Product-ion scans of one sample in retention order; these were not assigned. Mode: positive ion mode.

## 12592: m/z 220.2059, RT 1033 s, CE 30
strong (>30%): 220.2056
medium (5-30%): 185.8769 61.9871

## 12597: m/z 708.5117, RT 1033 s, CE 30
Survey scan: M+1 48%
strong (>30%): 495.2655 551.3271
medium (5-30%): 302.8001 700.9688 263.9926 393.6983 633.9122 690.2156 50.0661 457.9394 84.9656 391.3877 108.0671

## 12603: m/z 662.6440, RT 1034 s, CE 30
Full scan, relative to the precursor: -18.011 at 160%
strong (>30%): 264.2679 302.7941 278.2837
medium (5-30%): 445.2275 325.8891 628.0289 63.9028 363.6660 554.6332 577.6389 61.9556 55.9886 171.0325

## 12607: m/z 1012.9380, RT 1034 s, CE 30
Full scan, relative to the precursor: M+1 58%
strong (>30%): 386.3417 384.3247 302.7980
medium (5-30%): 401.3523 701.3578 465.4490 754.5580 449.8340 644.0376 153.1342 627.0456 330.1802 501.2456 324.9829 408.8273 163.0798 237.1773

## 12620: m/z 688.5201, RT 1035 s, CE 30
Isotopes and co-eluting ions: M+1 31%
strong (>30%): 215.2378 89.0600 302.7947 61.9845 133.0856 638.1418 566.8179 435.4521 472.1281 415.2568
medium (5-30%): 75.8776

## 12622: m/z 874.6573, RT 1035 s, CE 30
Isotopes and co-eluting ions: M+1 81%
strong (>30%): 302.7974 836.5647 159.8367 73.0591 444.3922 229.1022 196.1231 170.1563 313.9006 128.1563 285.0487 187.9681 206.1435 61.9897

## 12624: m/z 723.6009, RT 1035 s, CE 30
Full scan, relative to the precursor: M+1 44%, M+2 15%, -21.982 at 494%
strong (>30%): 723.5995
medium (5-30%): 495.2640 302.7814 302.8013 551.3273
weak (<5%): 702.2245 666.5582 60.9497 221.1740 90.8808 75.0968 520.5079

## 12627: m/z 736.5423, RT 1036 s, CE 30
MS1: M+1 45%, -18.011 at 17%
strong (>30%): 74.0969
medium (5-30%): 215.1047 459.2032 93.9422 341.0168 462.3687 170.0186 117.9000 479.4665 228.1564 256.2783

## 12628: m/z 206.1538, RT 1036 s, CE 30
strong (>30%): 206.1537
medium (5-30%): 188.1070 111.1086 160.0972
weak (<5%): 90.0947

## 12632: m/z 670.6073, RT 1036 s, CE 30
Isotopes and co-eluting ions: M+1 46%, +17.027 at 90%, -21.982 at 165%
strong (>30%): 670.6093 302.7924
medium (5-30%): 400.1040 331.8318 50.0416 409.2104 292.9365 408.7865 569.4168 323.1130 119.9369 247.7881

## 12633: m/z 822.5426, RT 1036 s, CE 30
strong (>30%): 184.0733 302.7816
medium (5-30%): 302.8016 703.0761 660.3574 458.8769 214.8349 124.0669 112.9044 91.0666 83.0383

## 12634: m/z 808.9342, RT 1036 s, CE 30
strong (>30%): 184.0733 302.7944 327.2970 734.4984 658.3854

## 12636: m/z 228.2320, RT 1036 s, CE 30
strong (>30%): 228.2318
medium (5-30%): 149.0597 105.0339 205.0390 62.0911 84.9600 69.0589
weak (<5%): 66.0682

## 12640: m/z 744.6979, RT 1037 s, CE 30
strong (>30%): 386.3410 384.3242 302.7860 442.0219 722.4620 208.8723 275.0692 189.9301 577.8844 406.0447 246.2023

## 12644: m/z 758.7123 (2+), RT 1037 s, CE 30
strong (>30%): 184.0732 302.7841
medium (5-30%): 299.0610 384.3263 302.8046 386.3410 359.0272 414.3726 590.4461 1276.1471 720.2958 310.3076 415.0373 156.9683 106.8820 366.2267 159.5535 166.1065

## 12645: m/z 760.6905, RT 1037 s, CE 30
strong (>30%): 184.0731
medium (5-30%): 384.3251 302.8010 302.7813 401.3505
weak (<5%): 701.7723 359.0283 86.0970 411.2563 104.0699 247.9882 60.0671 114.8968 303.1858

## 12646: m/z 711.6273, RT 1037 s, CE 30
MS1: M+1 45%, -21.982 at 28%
strong (>30%): 95.0857 425.3982 302.7983 71.0861 109.1013 93.0704 85.1016 119.0856 701.4191 55.0547 81.0703 140.9348 588.7365 86.9733 237.2735 71.1031 182.9939 376.8646 91.0546 54.8952

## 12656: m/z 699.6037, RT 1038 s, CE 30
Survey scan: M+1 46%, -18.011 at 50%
strong (>30%): 384.3250 302.7823 302.8021 262.9904 105.0700 407.8781 400.3204 123.8925 178.9053 141.9918 374.3475 299.2964 131.0851
medium (5-30%): 103.8837 220.2627

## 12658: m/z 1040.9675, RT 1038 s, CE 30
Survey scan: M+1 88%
strong (>30%): 74.0969 384.3250 302.7995
medium (5-30%): 895.2992 302.7725 312.9084 89.9393 771.7189 233.8694 292.0636 151.8904

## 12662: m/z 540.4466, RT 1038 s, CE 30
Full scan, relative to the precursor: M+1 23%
strong (>30%): 302.7854 89.0600 133.0857
medium (5-30%): 230.1107

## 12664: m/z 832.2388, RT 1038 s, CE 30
strong (>30%): 302.7811 302.8028 299.0607 602.1669 773.0242 789.0291 470.3719 428.7026 79.0686

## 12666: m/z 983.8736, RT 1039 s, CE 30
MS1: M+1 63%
strong (>30%): 384.3251 401.3516
medium (5-30%): 302.7892 355.2982 367.2992 705.6354
weak (<5%): 105.0701 131.0854 665.5927 802.8045 454.1285 95.0566 454.1962 187.1474 249.2328 143.0785 154.0891 71.9272

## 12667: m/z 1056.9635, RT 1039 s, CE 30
strong (>30%): 302.7863 74.0968 384.3252 401.3517 703.9414
medium (5-30%): 542.3300 795.9772 519.7353 205.0697 407.4009 100.8661 334.0396 268.7555 182.7801

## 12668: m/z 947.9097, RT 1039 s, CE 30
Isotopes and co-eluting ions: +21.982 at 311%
strong (>30%): 381.3835 302.7865 645.6261 100.1123
medium (5-30%): 364.3568 705.2076 383.3988 478.0996 923.0376 292.0509 706.5316 368.8433 554.2040 902.2490 764.0292 103.0256 293.7859 98.9603

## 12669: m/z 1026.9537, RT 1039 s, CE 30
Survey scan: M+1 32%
strong (>30%): 384.3255 302.7941 401.3520
medium (5-30%): 704.7462 159.8431 788.3698 781.7750 105.0700 983.6193 915.4305 79.9823

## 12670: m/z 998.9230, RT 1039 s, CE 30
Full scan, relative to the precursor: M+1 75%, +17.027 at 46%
strong (>30%): 384.3255 401.3499
medium (5-30%): 302.7832 302.8076 265.8844 88.9865 405.7455 322.2517 853.4135 103.9555 245.7426 250.9717 233.2612 75.0475 223.1320 79.9224

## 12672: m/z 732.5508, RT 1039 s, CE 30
strong (>30%): 184.0728 302.7901 384.3251
medium (5-30%): 709.6264 386.3372 387.3437 89.0599 401.3510 388.3487 193.9573 413.7554 566.6387 294.1841 81.0081 312.9033 71.9659

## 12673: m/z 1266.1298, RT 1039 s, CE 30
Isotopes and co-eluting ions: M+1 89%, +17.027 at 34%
strong (>30%): 384.3257
medium (5-30%): 401.3513 302.7862 710.8248 355.2990 131.0856 425.7707
weak (<5%): 242.2896 663.2656 334.8501 341.0034 646.5063 236.9009 226.9098 196.1758 203.8319

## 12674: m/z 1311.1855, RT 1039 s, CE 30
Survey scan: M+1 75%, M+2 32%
strong (>30%): 384.3250 401.3512
medium (5-30%): 302.7993 665.5930 473.2136 302.3723 100.9328 189.1408

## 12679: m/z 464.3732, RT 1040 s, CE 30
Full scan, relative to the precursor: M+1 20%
strong (>30%): 62.0192 419.0428 421.8251 151.9158 198.7647

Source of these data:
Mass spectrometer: Thermo Q Exactive HF-X Orbitrap
Run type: pooled QC
Method: data-dependent MS2, positive mode
Sample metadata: chromatography: Reversed phase; Thermo Accucore C30 (150 x 2.1mm,2.6um); material: Hep3B Cells
Dataset: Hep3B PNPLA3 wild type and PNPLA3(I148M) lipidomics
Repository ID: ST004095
